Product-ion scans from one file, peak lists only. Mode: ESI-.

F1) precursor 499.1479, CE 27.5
(78.9577 157) / (79.9559 25) / (96.9588 1000) / (96.9684 271) / (98.0235 79)

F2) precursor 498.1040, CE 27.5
(61.9870 1000) / (125.0233 29) / (289.0719 35)

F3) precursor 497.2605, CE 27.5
(59.0125 550) / (71.0126 364) / (73.0282 185) / (83.0125 133) / (85.0282 193) / (89.0232 57) / (99.0075 68) / (101.0232 435) / (113.0233 148) / (125.0232 84) / (161.0447 135) / (291.1813 794) / (437.2390 1000) / (438.2421 97)

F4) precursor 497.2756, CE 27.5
(59.0125 1000) / (71.0125 83) / (85.0281 23) / (89.0232 101) / (101.0231 50) / (113.0233 48) / (119.0338 56) / (179.0557 32) / (437.2472 44)

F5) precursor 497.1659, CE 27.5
(59.0125 82) / (71.0124 67) / (89.0230 51) / (101.0231 51) / (107.0125 52) / (123.0076 94) / (125.0233 254) / (151.0026 55) / (168.0055 102) / (169.0133 371) / (211.0240 404) / (271.0457 288) / (345.1544 59) / (497.1661 1000)

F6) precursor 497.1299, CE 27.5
(71.0126 38) / (107.0126 78) / (123.0076 139) / (125.0233 325) / (139.0025 77) / (140.0107 62) / (151.0029 63) / (153.0183 186) / (168.0052 66) / (168.0419 132) / (169.0132 407) / (183.0291 49) / (313.0561 130) / (497.1296 1000)

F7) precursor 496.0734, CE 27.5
(61.9870 178) / (75.0073 80) / (123.0077 64) / (125.0236 75) / (151.0027 133) / (169.0131 63) / (178.9982 136) / (243.0296 114) / (255.0297 232) / (271.0244 443) / (300.0271 949) / (301.0341 257) / (433.0772 1000) / (434.0791 113)

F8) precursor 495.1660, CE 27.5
(57.0332 133) / (59.0125 104) / (109.0283 210) / (123.0440 151) / (125.0233 800) / (137.0233 335) / (145.0285 186) / (149.0235 108) / (151.0391 107) / (187.0393 104) / (203.0706 207) / (245.0815 165) / (271.0612 401) / (289.0717 1000)

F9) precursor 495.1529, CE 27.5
(75.0074 81) / (107.0127 52) / (123.0076 84) / (125.0234 259) / (136.0522 78) / (139.0026 46) / (140.0107 41) / (151.0027 67) / (168.0055 68) / (169.0133 406) / (180.0781 75) / (181.0866 48) / (313.0563 65) / (495.1523 1000)

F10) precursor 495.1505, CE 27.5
(61.9870 215) / (75.0074 86) / (107.0127 79) / (111.0075 89) / (123.0077 175) / (125.0233 497) / (139.0026 163) / (151.0027 109) / (166.0625 156) / (166.9976 310) / (169.0133 820) / (185.0085 82) / (313.0565 213) / (495.1537 1000)

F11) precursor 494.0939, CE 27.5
(61.9870 1000) / (227.0344 60) / (255.0297 87) / (284.0323 86) / (285.0399 88) / (431.0981 185)

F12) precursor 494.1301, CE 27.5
(70.9157 23) / (93.0332 24) / (107.0125 16) / (119.0489 46) / (123.0076 55) / (125.0234 170) / (151.0029 39) / (163.0395 41) / (168.0053 26) / (169.0133 294) / (180.0657 148) / (313.0564 101) / (476.1198 32) / (494.1300 1000)

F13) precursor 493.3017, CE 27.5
(59.0125 1000) / (71.0125 349) / (73.0281 68) / (85.0283 88) / (89.0231 396) / (101.0232 262) / (113.0232 195) / (119.0339 207) / (143.0340 53) / (161.0447 101) / (179.0554 116) / (209.1178 89) / (296.2311 92) / (433.2804 132)

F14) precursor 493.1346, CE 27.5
(59.0125 73) / (71.0125 61) / (107.0126 83) / (123.0076 124) / (125.0233 489) / (139.0027 61) / (146.0363 125) / (151.0029 66) / (164.0471 71) / (166.9977 72) / (169.0133 608) / (179.0706 57) / (313.0558 241) / (493.1353 1000)

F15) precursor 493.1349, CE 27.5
(57.0332 167) / (59.0124 26) / (71.0125 39) / (75.0074 36) / (107.0127 72) / (121.0284 209) / (123.0077 80) / (125.0233 401) / (151.0027 74) / (168.0056 32) / (169.0133 600) / (179.0705 522) / (313.0563 393) / (493.1348 1000)

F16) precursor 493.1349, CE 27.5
(59.0124 53) / (107.0127 83) / (123.0076 138) / (125.0233 548) / (139.0026 81) / (146.0363 137) / (151.0026 87) / (164.0469 95) / (166.9977 100) / (168.0054 56) / (169.0133 765) / (179.0702 100) / (313.0560 285) / (493.1352 1000)

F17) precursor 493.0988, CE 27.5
(107.0127 71) / (123.0076 70) / (125.0233 435) / (133.0284 214) / (135.0441 89) / (161.0235 509) / (166.9977 68) / (168.0055 123) / (169.0133 665) / (211.0241 416) / (271.0456 630) / (313.0564 251) / (331.0672 143) / (493.0921 1000)

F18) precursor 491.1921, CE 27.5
(59.0125 895) / (71.0125 711) / (89.0231 897) / (113.0233 141) / (125.0232 291) / (135.0442 256) / (149.0446 169) / (160.0522 177) / (169.0134 283) / (189.0548 218) / (190.0629 217) / (205.0863 206) / (329.1025 147) / (341.1392 1000)

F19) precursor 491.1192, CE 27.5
(59.0125 541) / (93.0333 229) / (135.0438 377) / (179.0341 877) / (207.0290 716) / (255.0660 175) / (283.0605 275) / (299.0555 497) / (311.0561 503) / (327.0504 1000) / (329.1031 495) / (344.0533 256) / (345.0604 383) / (491.1141 580)

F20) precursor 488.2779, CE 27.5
(78.9577 269) / (152.9949 21) / (154.0264 51) / (210.0530 117) / (228.0635 25) / (277.2170 1000) / (278.2206 95) / (488.2780 243)

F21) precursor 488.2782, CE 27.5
(78.9578 79) / (154.0265 22) / (228.0635 34) / (277.2170 1000) / (278.2205 93) / (488.2783 74)

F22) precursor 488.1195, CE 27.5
(137.0233 389) / (151.0027 300) / (164.0341 444) / (177.0182 296) / (204.0299 292) / (255.0286 245) / (269.0442 196) / (301.0351 555) / (324.0507 560) / (341.0538 435) / (342.0618 259) / (368.0998 275) / (447.0927 257) / (488.1194 1000)

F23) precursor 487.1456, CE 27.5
(59.0125 29) / (71.0126 30) / (101.0235 20) / (119.0491 1000) / (120.0527 36) / (163.0391 441) / (164.0428 20) / (487.1453 506)

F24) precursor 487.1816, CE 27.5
(59.0125 422) / (71.0125 279) / (73.0281 105) / (85.0282 95) / (89.0231 169) / (101.0231 208) / (103.0388 178) / (119.0491 1000) / (125.0234 228) / (163.0602 213) / (247.0818 63) / (300.0234 78) / (307.1033 242) / (340.0443 55)

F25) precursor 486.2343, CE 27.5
(59.0125 138) / (71.0126 79) / (78.9578 105) / (89.0232 78) / (96.9590 471) / (96.9685 211) / (98.0235 1000) / (98.9548 56) / (99.0077 31) / (99.0189 62) / (101.0231 51) / (137.0233 39) / (179.0551 39) / (264.1597 64)

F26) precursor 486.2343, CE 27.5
(59.0125 138) / (71.0126 79) / (78.9578 105) / (89.0232 78) / (96.9590 471) / (96.9685 211) / (98.0235 1000) / (98.9548 56) / (99.0077 31) / (99.0189 62) / (101.0231 51) / (137.0233 39) / (179.0551 39) / (264.1597 64)

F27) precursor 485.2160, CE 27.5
(59.0125 601) / (61.9869 1000) / (71.0125 128) / (96.9590 96) / (99.0077 119) / (125.0231 153) / (151.0031 96) / (169.0134 120) / (203.0730 91) / (211.0249 114) / (271.0459 217) / (439.7196 81) / (447.0891 140) / (472.8842 79)

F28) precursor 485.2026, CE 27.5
(59.0125 80) / (71.0125 57) / (107.0126 76) / (123.0076 138) / (125.0233 346) / (139.0024 50) / (151.0025 69) / (168.0054 142) / (169.0133 563) / (211.0241 708) / (271.0457 862) / (272.0487 60) / (331.0670 74) / (485.2024 1000)

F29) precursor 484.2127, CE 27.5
(58.0285 114) / (74.0234 223) / (86.0234 92) / (99.0552 192) / (128.0342 576) / (143.0452 795) / (160.0065 214) / (177.0334 91) / (179.0454 154) / (210.0877 147) / (254.0779 272) / (272.0889 441) / (288.0656 143) / (306.0765 1000)

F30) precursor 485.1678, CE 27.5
(59.0125 28) / (71.0126 28) / (78.9577 198) / (79.9560 26) / (89.0231 22) / (96.9588 1000) / (96.9684 401) / (98.0235 154) / (485.1648 24)

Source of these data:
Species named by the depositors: Cheniella glauca
Instrument: Q Exactive
Title: Reference metabolome of Cheniella glauca, several tissues, redundant spectra removed
